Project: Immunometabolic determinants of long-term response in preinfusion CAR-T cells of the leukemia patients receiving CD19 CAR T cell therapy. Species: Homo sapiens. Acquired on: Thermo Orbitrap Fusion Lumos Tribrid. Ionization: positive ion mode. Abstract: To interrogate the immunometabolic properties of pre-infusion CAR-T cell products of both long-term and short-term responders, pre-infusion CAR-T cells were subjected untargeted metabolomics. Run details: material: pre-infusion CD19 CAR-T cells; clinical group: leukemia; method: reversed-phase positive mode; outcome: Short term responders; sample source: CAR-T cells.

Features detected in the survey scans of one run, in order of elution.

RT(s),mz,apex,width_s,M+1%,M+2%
237,163.940,1.0e6,72,-,-
237,177.956,3.7e5,30,-,-
237,140.071,2.0e5,8,-,-
237,127.039,8.6e5,10,-,-
238,178.284,3.8e5,3,-,-
238,334.103,1.2e6,2,27,-
238,667.198,9.6e5,2,19,-
238,603.262,8.4e5,2,-,-
238,990.349,7.5e5,2,64,-
238,588.110,7.2e5,2,-,-
238,186.956,6.2e5,11,-,-
238,102.128,6.2e5,2,-,-
238,138.043,6.1e5,2,-,-
238,348.071,4.3e5,3,-,-
238,139.086,4.0e5,3,-,-
238,198.087,3.4e5,2,-,-
238,366.133,3.1e5,2,-,-
238,1069.379,2.7e5,2,114,-
238,128.019,2.3e5,7,-,-
238,119.035,2.3e5,4,-,-
238,114.091,1.9e5,191,-,-
239,166.157,7.0e5,2,-,-
239,123.080,5.0e5,4,-,-
239,132.004,4.3e5,35,-,-
239,121.158,3.5e5,2,-,-
239,364.873,3.4e5,2,-,-
239,156.138,3.1e5,4,-,-
239,168.160,2.6e5,2,-,-
239,236.939,2.2e5,17,-,-
239,402.094,1.9e5,3,-,-
239,276.144,1.9e5,4,-,-
240,123.100,6.4e5,3,-,-
240,125.036,8.3e5,4,-,-
240,129.066,5.7e5,16,-,-
240,139.050,5.0e5,18,-,-
240,138.055,3.2e5,16,-,-
240,390.112,2.3e5,8,-,-
241,218.139,1.3e6,3,-,-
241,182.985,7.5e5,11,-,-
241,185.092,4.3e5,206,-,-
241,128.951,4.3e5,15,-,-
241,153.041,2.4e5,5,-,-
241,172.018,2.3e5,13,-,-
241,131.974,1.9e5,11,-,-
242,389.112,6.3e5,12,-,-
242,129.102,3.9e5,116,-,-
242,488.235,3.7e5,3,25,-
242,138.066,1.7e5,14,-,-
243,127.087,5.8e5,11,-,-
243,152.071,4.3e5,9,15,-
243,150.091,3.3e5,7,-,-
243,188.092,3.1e5,4,-,-
243,131.052,2.6e5,13,-,-
243,125.056,2.5e5,184,-,-
244,172.956,2.1e5,11,-,-
245,173.078,3.0e5,4,-,-
245,189.124,1.7e5,6,-,-
246,145.035,5.5e5,27,-,-
246,121.089,5.5e5,5,-,-
246,154.990,3.7e5,11,-,-
246,123.093,3.4e5,4,-,-
246,271.075,2.1e5,3,-,-
246,151.097,1.9e5,6,-,-
246,125.036,8.0e5,4,-,-
246,460.194,3.2e5,2,31,-
246,180.088,2.4e5,2,-,-
247,120.024,4.1e5,12,-,-
247,124.087,2.0e5,11,-,-
247,708.151,7.8e5,6,27,-
247,138.091,5.1e5,5,-,-
247,354.579,4.9e5,3,-,-
247,348.070,3.0e5,9,-,-
248,378.133,1.7e5,3,-,-
248,367.150,2.8e5,3,25,-
249,379.098,3.4e5,5,-,-
249,116.053,2.1e5,12,-,-
250,120.024,3.9e5,7,-,-
250,207.985,1.8e5,11,-,-
250,380.149,8.3e5,5,-,-
251,118.086,1.4e6,6,-,-
251,120.080,1.1e6,2,-,-
251,178.283,6.2e5,5,-,-
251,122.099,3.9e5,5,-,-
252,537.202,1.5e6,3,-,-
252,552.167,1.4e6,2,-,-
252,668.345,1.2e6,4,-,-
252,122.068,1.1e6,3,-,-
252,103.050,1.1e6,3,-,-
252,183.085,9.8e5,2,-,-
252,202.089,6.8e5,3,-,-
252,251.042,6.7e5,4,-,-
252,377.136,6.3e5,3,-,-
252,597.139,5.0e5,4,-,-
252,145.084,4.6e5,2,-,-
252,137.079,4.6e5,3,-,-
252,106.073,3.8e5,3,-,-
252,211.080,3.7e5,3,-,-
252,201.070,3.3e5,3,-,-
252,267.014,3.1e5,5,-,-
252,136.076,2.8e5,20,-,-
252,403.135,2.8e5,5,-,-
252,102.013,2.3e5,31,-,-
252,124.059,2.0e5,15,-,-
252,127.075,1.7e5,13,-,-
253,211.054,1.4e6,3,-,-
253,399.118,1.4e6,3,-,-
253,545.195,1.1e6,2,-,-
253,387.092,9.5e5,3,-,-
253,133.056,9.2e5,3,-,-
253,409.073,9.1e5,2,-,-
253,553.173,8.6e5,4,-,-
253,149.079,7.8e5,3,-,-
253,178.285,5.5e5,4,-,-
253,191.090,5.5e5,3,-,-
253,103.054,5.1e5,3,-,-
253,393.101,4.2e5,4,-,-
253,283.059,4.2e5,4,-,-
253,581.165,4.2e5,3,-,-
253,166.545,3.0e5,3,-,-
253,257.060,2.7e5,3,-,-
253,166.793,2.5e5,3,-,-
254,158.003,1.5e6,29,-,-
254,144.066,2.4e5,44,-,-
254,708.875,3.8e5,3,-,-
255,130.008,6.4e5,13,-,-
255,125.036,5.7e5,5,-,-
255,154.990,3.5e5,15,-,-
255,555.588,1.7e5,2,-,-
255,113.964,1.3e6,5,-,-
255,217.105,4.9e5,4,-,-
255,919.914,2.4e5,3,-,-
255,299.132,1.9e5,3,-,-
255,153.066,1.9e5,12,-,-
255,172.977,1.8e5,10,-,-
255,219.080,1.7e5,2,-,-
256,219.134,3.9e5,3,-,-
256,152.071,1.7e5,11,-,-
257,203.048,3.6e5,3,-,-
257,127.050,1.7e5,24,-,-
257,663.688,5.1e5,3,65,-
257,242.100,4.9e5,3,-,-
257,231.084,3.6e5,5,-,-
257,790.335,3.2e5,3,85,-
257,626.471,2.1e5,5,-,-
258,220.118,1.1e6,3,8,-
258,124.039,4.9e5,34,-,-
258,730.548,2.7e5,3,108,-
258,202.107,1.8e5,5,-,-
258,876.857,1.7e5,2,-,-
258,474.173,3.8e5,3,25,-
258,730.715,3.1e5,4,-,-
258,626.615,2.3e5,4,-,-
258,626.328,2.2e5,3,-,-
259,118.086,1.1e6,6,-,-
259,830.588,1.0e6,3,104,-
259,996.904,4.8e5,3,-,-
259,997.104,3.4e5,3,-,-
259,997.305,2.3e5,2,-,-
259,996.302,1.9e5,3,-,-
259,136.112,1.4e6,4,9,-
259,712.506,1.3e6,3,-,-
259,712.077,1.3e6,3,6,-
259,712.649,8.9e5,4,-,-
259,623.444,7.7e5,3,-,-
259,623.318,7.4e5,4,-,-
259,711.933,7.1e5,3,33,-
259,623.569,6.3e5,3,-,-
259,712.792,6.1e5,3,-,-
259,996.504,4.7e5,3,-,-
259,830.421,4.7e5,3,233,-
259,1245.627,3.0e5,3,92,-
259,1245.376,2.2e5,4,135,-
260,623.193,5.0e5,4,78,-
260,996.704,4.7e5,3,-,-
260,222.149,3.4e5,3,-,-
260,203.139,2.6e5,3,-,-
260,233.150,1.8e5,3,-,-
261,125.036,5.1e5,3,-,-
261,207.985,1.9e5,10,-,-
261,208.190,8.7e5,3,-,-
261,120.024,3.4e5,14,-,-
261,179.090,2.9e5,2,-,-
261,169.977,2.3e5,100,-,-
261,997.222,2.2e5,3,123,-
261,997.473,2.0e5,3,68,-
262,113.964,9.2e5,16,-,-
262,695.352,9.0e5,7,50,-
262,556.480,8.1e5,3,-,-
262,556.280,7.5e5,3,-,-
262,695.098,7.1e5,3,105,-
262,556.681,6.9e5,3,-,-
262,143.040,5.6e5,18,-,-
262,130.008,5.5e5,11,-,-
262,556.881,4.6e5,2,-,-
262,926.461,2.4e5,4,147,-
263,298.097,8.6e5,3,12,-
263,708.511,4.9e5,7,-,-
263,619.947,3.5e5,5,-,-
263,826.427,3.0e5,10,-,-
263,180.102,2.3e5,6,-,-
